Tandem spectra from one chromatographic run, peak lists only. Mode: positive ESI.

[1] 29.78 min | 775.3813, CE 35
intense (> 50 %) at m/z 559.3172, 541.3340.
moderate (15–50 %) at m/z 523.3626.
faint (≤ 15 %) at m/z 757.1700, 656.5245, 561.3418, 531.2508, 513.2509.

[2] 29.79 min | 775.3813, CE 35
intense (> 50 %) at m/z 559.3004, 541.2750.
moderate (15–50 %) at m/z 560.2849, 542.3039.
faint (≤ 15 %) at m/z 758.4451, 757.3586, 656.2710, 562.3929, 561.2459, 531.3370, 524.3303, 523.2316, 490.3221.

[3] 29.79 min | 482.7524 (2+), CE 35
intense (> 50 %) at m/z 721.3959.
moderate (15–50 %) at m/z 703.4040, 504.3105, 473.6889, 461.2767, 244.1640.
faint (≤ 15 %) at m/z 722.5184, 704.5573, 464.7297, 443.3044, 409.7389.

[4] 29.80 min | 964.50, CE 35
intense (> 50 %) at m/z 946.5987.
moderate (15–50 %) at m/z 928.4792, 910.6322, 880.4985.
faint (≤ 15 %) at m/z 802.6599.

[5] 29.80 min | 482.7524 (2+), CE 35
intense (> 50 %) at m/z 721.4254.
moderate (15–50 %) at m/z 722.3569, 703.4089, 504.3155, 473.9322, 461.2861, 244.1362.
faint (≤ 15 %) at m/z 704.4688, 667.4762, 505.2931, 465.3344, 455.7430, 245.0215.

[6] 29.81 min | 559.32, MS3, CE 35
intense (> 50 %) at m/z 541.3884.
faint (≤ 15 %) at m/z 523.2239.

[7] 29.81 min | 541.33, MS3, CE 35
intense (> 50 %) at m/z 523.3033.
moderate (15–50 %) at m/z 513.2938.
faint (≤ 15 %) at m/z 524.3696, 506.3754, 505.3007, 496.6171, 428.3534, 394.2699, 357.1537, 355.2957, 345.2306, 327.0936, 310.2642, 269.9393.

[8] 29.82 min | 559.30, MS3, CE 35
intense (> 50 %) at m/z 541.4139.
faint (≤ 15 %) at m/z 540.7853, 531.2784, 523.1972.

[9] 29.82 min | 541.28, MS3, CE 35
intense (> 50 %) at m/z 523.4088.
moderate (15–50 %) at m/z 513.4841.
faint (≤ 15 %) at m/z 506.0906, 505.3994, 496.2170, 470.4348, 452.0222, 428.3557, 412.1570, 410.3466, 355.2874, 345.1689, 337.1946, 327.1812.

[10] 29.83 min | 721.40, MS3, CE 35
intense (> 50 %) at m/z 703.3681.
moderate (15–50 %) at m/z 667.4695, 637.4289.
faint (≤ 15 %) at m/z 685.5131, 649.4348, 559.4634.

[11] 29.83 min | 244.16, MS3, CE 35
intense (> 50 %) at m/z 227.1656, 146.9480.
faint (≤ 15 %) at m/z 226.0523, 130.0506.

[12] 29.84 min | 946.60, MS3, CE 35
intense (> 50 %) at m/z 910.5919.
moderate (15–50 %) at m/z 880.5446.
faint (≤ 15 %) at m/z 928.6356, 892.4861, 504.3168.

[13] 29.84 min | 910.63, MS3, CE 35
intense (> 50 %) at m/z 892.4282.
moderate (15–50 %) at m/z 667.4662, 594.3671, 407.0659.
faint (≤ 15 %) at m/z 893.4864, 880.4971, 874.9743, 674.3430, 649.6489, 603.4989, 504.3810, 444.1374, 407.7100, 389.3254.

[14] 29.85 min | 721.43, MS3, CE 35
intense (> 50 %) at m/z 703.4196.
moderate (15–50 %) at m/z 667.3990, 637.4379.
faint (≤ 15 %) at m/z 685.4973, 675.3233, 649.4271, 559.3777.

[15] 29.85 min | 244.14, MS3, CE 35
intense (> 50 %) at m/z 227.0639, 147.0084.
faint (≤ 15 %) at m/z 225.9875, 130.0281.

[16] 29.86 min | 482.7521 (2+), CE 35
intense (> 50 %) at m/z 721.4012.
moderate (15–50 %) at m/z 703.4158, 504.2581, 473.7406, 461.2988, 244.1729.
faint (≤ 15 %) at m/z 722.5428, 704.4841, 667.4449, 464.8562, 443.2792.

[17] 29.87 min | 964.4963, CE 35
intense (> 50 %) at m/z 946.5106.
moderate (15–50 %) at m/z 928.4451, 910.5305, 880.6186.
faint (≤ 15 %) at m/z 892.5922, 802.5476, 504.3030.

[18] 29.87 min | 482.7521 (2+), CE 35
intense (> 50 %) at m/z 721.3942.
moderate (15–50 %) at m/z 722.4012, 703.4241, 504.2866, 473.8859, 461.2934, 244.1250.
faint (≤ 15 %) at m/z 704.4421, 505.2633, 465.0373, 462.3385, 443.2322, 409.6626, 245.1246.

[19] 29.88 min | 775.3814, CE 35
intense (> 50 %) at m/z 559.2878, 541.3331.
faint (≤ 15 %) at m/z 757.5455, 737.1858, 721.5170, 561.2426, 531.3204, 523.3478, 513.3786.

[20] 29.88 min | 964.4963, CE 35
intense (> 50 %) at m/z 947.5142, 946.4960.
moderate (15–50 %) at m/z 928.4639, 911.5626, 910.5200, 881.4944, 880.5505.
faint (≤ 15 %) at m/z 929.5988, 893.6452, 802.5775.

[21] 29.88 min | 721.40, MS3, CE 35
intense (> 50 %) at m/z 703.4020.
moderate (15–50 %) at m/z 667.3663, 637.3290.
faint (≤ 15 %) at m/z 685.5036, 649.4843, 559.4249.

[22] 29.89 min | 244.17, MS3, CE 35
intense (> 50 %) at m/z 227.1218, 146.9817.
faint (≤ 15 %) at m/z 226.1982, 198.6243, 130.0205, 70.0862.

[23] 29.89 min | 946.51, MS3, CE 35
intense (> 50 %) at m/z 910.5779, 880.4989.
faint (≤ 15 %) at m/z 928.6829, 892.5533, 802.4396, 667.4200, 504.2226.

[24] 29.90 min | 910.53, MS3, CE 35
intense (> 50 %) at m/z 892.4855.
moderate (15–50 %) at m/z 667.4210, 504.3701, 407.3392.
faint (≤ 15 %) at m/z 893.5876, 875.5580, 764.5732, 649.6350, 594.4188, 389.3461.

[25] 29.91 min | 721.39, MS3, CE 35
intense (> 50 %) at m/z 703.4142, 667.4921.
moderate (15–50 %) at m/z 637.4470.
faint (≤ 15 %) at m/z 685.4240, 649.4592, 559.3297.

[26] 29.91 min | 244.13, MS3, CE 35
intense (> 50 %) at m/z 227.1864, 147.0179.
faint (≤ 15 %) at m/z 226.1111, 129.9858.

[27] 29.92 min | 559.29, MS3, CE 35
intense (> 50 %) at m/z 541.4279.
faint (≤ 15 %) at m/z 523.2793.

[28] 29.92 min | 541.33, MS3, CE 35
intense (> 50 %) at m/z 523.4182.
moderate (15–50 %) at m/z 513.3275.
faint (≤ 15 %) at m/z 524.2946, 495.3539, 440.5261, 428.3456, 425.2994, 412.2999, 408.2460, 394.0415, 379.3842, 354.9994, 337.1930, 327.0498, 213.2075.

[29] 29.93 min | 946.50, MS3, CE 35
intense (> 50 %) at m/z 910.6093, 880.5296.
moderate (15–50 %) at m/z 928.9406, 892.4503, 863.5373.
faint (≤ 15 %) at m/z 928.2431, 802.5241, 703.6291, 504.4343, 407.4926.

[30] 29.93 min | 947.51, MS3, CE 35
intense (> 50 %) at m/z 911.6425, 881.6281.
moderate (15–50 %) at m/z 929.6974, 911.0071, 880.8820.
faint (≤ 15 %) at m/z 893.7382, 892.5414, 876.2078, 856.4623, 803.6969, 784.3338, 782.7492, 505.3406.

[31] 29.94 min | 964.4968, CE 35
intense (> 50 %) at m/z 946.6320.
moderate (15–50 %) at m/z 928.4423, 910.5671, 880.5331.
faint (≤ 15 %) at m/z 946.0310, 892.4612, 802.5142, 504.2711.

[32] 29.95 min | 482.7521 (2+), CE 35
intense (> 50 %) at m/z 721.4193.
moderate (15–50 %) at m/z 703.4180, 504.3951, 473.7374, 461.3212, 244.1020.
faint (≤ 15 %) at m/z 722.5087, 667.4792, 474.3933, 464.8001, 443.3502.

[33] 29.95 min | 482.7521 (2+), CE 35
intense (> 50 %) at m/z 721.4067, 244.1329.
moderate (15–50 %) at m/z 722.4113, 703.4335, 504.2870, 473.9656, 461.2995.
faint (≤ 15 %) at m/z 704.4732, 505.3456, 464.9366, 443.3012, 409.7862, 245.1785.

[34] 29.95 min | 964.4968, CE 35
intense (> 50 %) at m/z 947.5779, 946.5306.
moderate (15–50 %) at m/z 929.4724, 928.5596, 911.5877, 910.4583, 881.6046, 880.5997.
faint (≤ 15 %) at m/z 893.6180, 803.4913, 504.3884.

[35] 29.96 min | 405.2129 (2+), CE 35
intense (> 50 %) at m/z 549.3369.
moderate (15–50 %) at m/z 712.4047, 550.3090, 261.0782, 233.0880.
faint (≤ 15 %) at m/z 713.5310, 623.3104, 495.2181, 424.2902, 396.4568, 386.3346, 363.2084, 360.6145, 234.1384, 187.0977.

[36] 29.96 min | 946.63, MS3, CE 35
intense (> 50 %) at m/z 910.5915.
moderate (15–50 %) at m/z 928.5776, 880.5658.
faint (≤ 15 %) at m/z 892.4573, 875.5820, 874.5156, 802.6840, 667.4120, 504.2967, 377.3367.

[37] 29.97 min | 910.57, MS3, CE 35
intense (> 50 %) at m/z 892.5500.
moderate (15–50 %) at m/z 667.5175, 594.4714, 504.3367, 407.2491.
faint (≤ 15 %) at m/z 880.5029, 875.5414, 649.3005, 458.2281, 389.5186, 355.1032.

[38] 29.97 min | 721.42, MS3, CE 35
intense (> 50 %) at m/z 703.4951, 667.4228.
moderate (15–50 %) at m/z 637.4041.
faint (≤ 15 %) at m/z 685.4487, 649.4223.

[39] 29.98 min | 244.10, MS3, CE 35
intense (> 50 %) at m/z 227.1022, 147.0205.
faint (≤ 15 %) at m/z 226.4377, 198.1024, 129.9998.

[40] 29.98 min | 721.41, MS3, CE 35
intense (> 50 %) at m/z 703.5299.
moderate (15–50 %) at m/z 667.4346, 637.4410.
faint (≤ 15 %) at m/z 685.4553.

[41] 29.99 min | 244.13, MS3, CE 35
intense (> 50 %) at m/z 227.1136, 147.0458.
faint (≤ 15 %) at m/z 198.2161, 130.0352.

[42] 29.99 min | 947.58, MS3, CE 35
intense (> 50 %) at m/z 911.5572, 881.5903.
moderate (15–50 %) at m/z 929.5316, 893.6630.
faint (≤ 15 %) at m/z 803.2881, 505.3813.

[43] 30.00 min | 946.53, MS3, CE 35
intense (> 50 %) at m/z 910.4720, 880.5065.
faint (≤ 15 %) at m/z 928.6354, 893.6970, 892.7120, 862.5582, 802.2595, 685.6407, 637.4879, 504.2903, 453.8358, 443.0648, 407.3860, 389.2312, 377.2143, 359.3941.

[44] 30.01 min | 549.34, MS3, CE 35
intense (> 50 %) at m/z 363.2827.
moderate (15–50 %) at m/z 315.3306.
faint (≤ 15 %) at m/z 532.5412, 514.3017, 386.2488, 236.2744, 207.1231, 186.8463.

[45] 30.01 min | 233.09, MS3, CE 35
intense (> 50 %) at m/z 136.0616.
moderate (15–50 %) at m/z 69.9184.

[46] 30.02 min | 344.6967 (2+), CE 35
intense (> 50 %) at m/z 335.7584.
faint (≤ 15 %) at m/z 472.3909.

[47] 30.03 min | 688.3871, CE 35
intense (> 50 %) at m/z 472.3822.
moderate (15–50 %) at m/z 454.3613.
faint (≤ 15 %) at m/z 676.3874, 671.4999, 670.5731, 660.7692, 656.9869, 626.3242, 606.0906, 569.5191, 455.3567, 436.3660, 428.4796, 344.1623, 230.2166.

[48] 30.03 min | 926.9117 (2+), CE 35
intense (> 50 %) at m/z 1847.0580, 1839.8450, 1836.3552, 1810.3226, 909.1128.
moderate (15–50 %) at m/z 1844.3568, 1841.5530, 1818.4244, 1117.5728, 1108.6206, 1102.2108, 914.7721, 905.4373, 899.3495, 866.9778, 794.1566, 791.1695.
faint (≤ 15 %) at m/z 1853.2350, 1848.3879, 1767.0670, 1731.7491, 1114.1216.

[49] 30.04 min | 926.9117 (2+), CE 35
intense (> 50 %) at m/z 1835.5853, 1399.3932, 1108.3987, 781.1403.
moderate (15–50 %) at m/z 1849.6121, 1825.9303, 1821.8322, 1782.7906, 1561.5604, 1270.5959, 948.0366, 905.5405, 900.0304, 852.7574, 845.7146, 844.1110, 837.5717, 722.7535, 454.0433, 291.9519.
faint (≤ 15 %) at m/z 1282.3885, 868.1490.

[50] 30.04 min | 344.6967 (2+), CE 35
intense (> 50 %) at m/z 335.8802.
faint (≤ 15 %) at m/z 472.3203.

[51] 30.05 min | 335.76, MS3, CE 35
intense (> 50 %) at m/z 327.1507.
faint (≤ 15 %) at m/z 312.2060, 199.0820.

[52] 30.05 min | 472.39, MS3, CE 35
intense (> 50 %) at m/z 454.3185.
moderate (15–50 %) at m/z 436.3747, 428.4624, 410.4325, 344.1432.
faint (≤ 15 %) at m/z 444.5810, 343.2423, 325.2587, 323.1053, 260.1151, 230.2253, 213.0917, 186.1533.

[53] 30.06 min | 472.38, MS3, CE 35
intense (> 50 %) at m/z 454.2925, 428.3545.
moderate (15–50 %) at m/z 436.2171, 410.4201.
faint (≤ 15 %) at m/z 444.3867, 393.3141, 359.2459, 344.0505, 343.4150, 230.0975, 150.9669.

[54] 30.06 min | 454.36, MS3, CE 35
intense (> 50 %) at m/z 436.2578.
moderate (15–50 %) at m/z 342.4926, 323.2838.
faint (≤ 15 %) at m/z 436.8875, 410.4110, 393.3422, 392.2460, 325.1390, 230.2509, 194.2291.

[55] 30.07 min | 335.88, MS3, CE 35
intense (> 50 %) at m/z 327.1382.
moderate (15–50 %) at m/z 327.7800.
faint (≤ 15 %) at m/z 312.2295, 199.1249.

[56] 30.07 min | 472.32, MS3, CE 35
intense (> 50 %) at m/z 454.4514.
moderate (15–50 %) at m/z 428.5087, 410.3533, 343.3389.
faint (≤ 15 %) at m/z 436.1326, 344.1807, 296.1936.

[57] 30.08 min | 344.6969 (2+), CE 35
intense (> 50 %) at m/z 335.7479.
faint (≤ 15 %) at m/z 472.3230.

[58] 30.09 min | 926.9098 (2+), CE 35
intense (> 50 %) at m/z 1792.6539, 1788.0803.
moderate (15–50 %) at m/z 1823.7389, 1818.6949, 1800.4329, 1739.5204, 1714.1610, 866.0239.
faint (≤ 15 %) at m/z 1853.1625, 1850.0969, 1828.0183, 1824.5294, 1821.4327, 1808.4886, 1774.5409, 1772.7882, 1686.5182, 1578.6156, 1108.7498, 890.3462, 487.6451.

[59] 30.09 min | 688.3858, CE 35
intense (> 50 %) at m/z 472.4202.
moderate (15–50 %) at m/z 670.3887, 454.2763.
faint (≤ 15 %) at m/z 676.3434, 646.0836, 626.5793, 616.6633, 580.3676, 444.3582, 436.4167, 428.3418, 410.3333, 344.3194.

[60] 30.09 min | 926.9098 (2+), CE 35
intense (> 50 %) at m/z 1399.4325, 1108.3047, 905.4236.
moderate (15–50 %) at m/z 1771.2551, 1561.2303, 1270.2982, 845.8055, 781.3346, 292.0687.
faint (≤ 15 %) at m/z 1838.5416, 1828.2218, 1824.6227, 1561.8527, 948.1923, 909.2888, 908.4662, 835.0049, 788.6984, 657.2452, 635.7242, 554.8828, 453.9035.

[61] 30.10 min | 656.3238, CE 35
intense (> 50 %) at m/z 524.4143.
moderate (15–50 %) at m/z 639.4557, 472.3719.
faint (≤ 15 %) at m/z 638.4043, 569.1776, 506.4768, 496.2459, 455.3450, 411.2592.

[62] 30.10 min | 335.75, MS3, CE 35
intense (> 50 %) at m/z 327.1236.
faint (≤ 15 %) at m/z 312.1948, 198.9776.

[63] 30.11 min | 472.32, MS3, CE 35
intense (> 50 %) at m/z 454.3049.
moderate (15–50 %) at m/z 436.2256, 428.3912, 410.2644.
faint (≤ 15 %) at m/z 454.9403, 444.3023, 426.2734, 344.0323, 325.2308, 299.7242, 269.1125, 230.1720.

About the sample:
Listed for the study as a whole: food metagenome, blank sample
Acquired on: LTQ-FT (Thermo Fisher Scientific)
Sample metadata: organism: food metagenome; food: Lactic acid bacteria beverages
Data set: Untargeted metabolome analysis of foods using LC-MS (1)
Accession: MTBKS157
